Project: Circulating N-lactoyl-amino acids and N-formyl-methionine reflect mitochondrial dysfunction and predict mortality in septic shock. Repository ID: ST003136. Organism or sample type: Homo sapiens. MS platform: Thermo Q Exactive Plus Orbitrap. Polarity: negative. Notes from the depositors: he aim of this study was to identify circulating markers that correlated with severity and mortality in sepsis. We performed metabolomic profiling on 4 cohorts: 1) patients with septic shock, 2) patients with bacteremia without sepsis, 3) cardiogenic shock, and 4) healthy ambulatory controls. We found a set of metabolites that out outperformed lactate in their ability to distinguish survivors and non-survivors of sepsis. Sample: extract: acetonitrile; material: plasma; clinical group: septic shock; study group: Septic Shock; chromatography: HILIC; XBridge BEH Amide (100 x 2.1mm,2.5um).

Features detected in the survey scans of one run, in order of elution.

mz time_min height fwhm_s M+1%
433.026 9.79 2.8e4 79 -
83.025 9.87 4.9e5 268 -
276.950 9.87 3.1e4 227 -
191.012 9.92 4.3e4 40 -
116.929 10.05 5.8e5 11 -
122.025 10.25 9.3e4 20 -
122.025 10.55 9.4e4 29 -
247.990 10.62 6.2e4 149 -
260.976 10.71 1.8e5 339 -
278.001 10.78 4.2e4 240 -
122.025 10.82 8.8e4 7 -
122.025 10.91 8.8e4 11 -
360.935 10.91 3.1e4 212 -
165.019 10.97 1.8e5 97 -
256.950 10.97 4.6e4 261 -
171.066 10.97 4.2e4 110 -
145.051 11.04 3.2e4 185 -
313.053 11.06 1.8e5 5 -
446.964 11.11 3.1e4 236 -
191.011 11.28 3.3e4 16 -
191.028 11.33 3.1e4 66 -
178.973 11.37 4.5e5 348 3
122.025 11.37 9.3e4 16 -
216.929 11.37 8.9e4 278 -
122.025 11.48 9.6e4 7 -
191.013 11.68 3.9e4 20 -
174.947 11.70 2.7e5 321 -
191.028 11.70 3.7e4 79 -
194.947 11.72 6.8e4 297 -
191.013 11.83 4.3e4 11 -
198.918 11.86 2.8e4 285 -
278.932 11.88 4.5e4 284 -
103.040 11.92 3.7e5 368 -
191.011 11.94 4.6e4 65 -
191.013 12.10 4.1e4 19 -
246.950 12.21 4.2e4 209 -
191.029 12.25 4.0e4 66 -
156.991 12.27 5.0e5 256 -
130.061 12.47 3.7e4 361 -
191.011 12.52 4.6e4 25 -
234.914 12.58 6.3e4 138 -
191.012 12.65 4.6e4 50 -
116.972 12.76 3.3e4 12 -
176.936 12.82 3.6e4 336 -
116.972 12.98 3.3e4 7 -
194.897 13.22 3.0e4 12 -
96.970 13.35 6.5e5 53 -
216.854 13.38 4.8e4 55 -
194.915 13.38 3.7e4 49 -
176.895 13.38 3.1e4 86 -
135.030 13.42 7.0e4 16 -
270.889 13.46 5.2e4 81 -
194.897 13.46 4.5e4 25 -
195.914 13.46 3.9e4 74 -
134.895 13.46 3.5e4 81 -
143.916 13.51 2.4e5 99 -
273.891 13.51 1.8e5 83 -
144.916 13.51 3.8e4 85 -
177.903 13.51 3.6e4 79 -
116.973 13.51 3.0e4 37 -
312.891 13.51 2.8e4 38 -
99.926 13.53 1.1e5 102 -
252.925 13.53 8.6e4 54 -
274.891 13.53 3.7e4 57 -
196.904 13.55 2.3e5 77 -
192.912 13.57 2.8e5 82 -
351.860 13.57 3.5e4 70 -
255.881 13.60 8.1e4 91 -
191.011 13.60 3.4e4 36 -
118.927 13.64 9.6e4 83 -
196.910 13.64 7.1e4 77 -
428.838 13.66 3.4e4 81 33
351.870 13.68 3.9e4 61 -
273.883 13.73 1.8e5 81 -
350.861 13.73 1.6e5 81 -
135.030 13.73 6.8e4 15 -
274.881 13.79 8.1e4 86 -
368.871 13.79 2.8e4 73 -
284.920 13.88 6.7e4 83 -
194.915 13.88 4.3e4 48 -
194.899 13.88 4.0e4 41 -
172.952 13.88 3.2e4 21 -
197.903 13.88 3.0e4 83 -
135.030 13.93 6.4e4 74 -
234.922 13.95 7.3e4 137 -
132.020 13.97 6.0e4 512 -
172.966 13.97 3.3e4 16 -
234.976 13.99 5.8e4 169 -
292.946 14.01 1.8e5 179 -
370.869 14.01 5.1e4 124 -
172.965 14.01 3.0e4 15 -
233.978 14.06 5.9e4 168 -
232.979 14.08 5.8e5 227 -
90.010 14.10 1.2e5 82 -
364.889 14.10 3.6e4 79 -
293.176 14.12 3.6e5 12 19
248.974 14.12 1.3e5 22 -
467.141 14.12 5.4e4 9 24
293.945 14.15 2.9e4 120 -
123.902 14.17 2.9e4 22 -
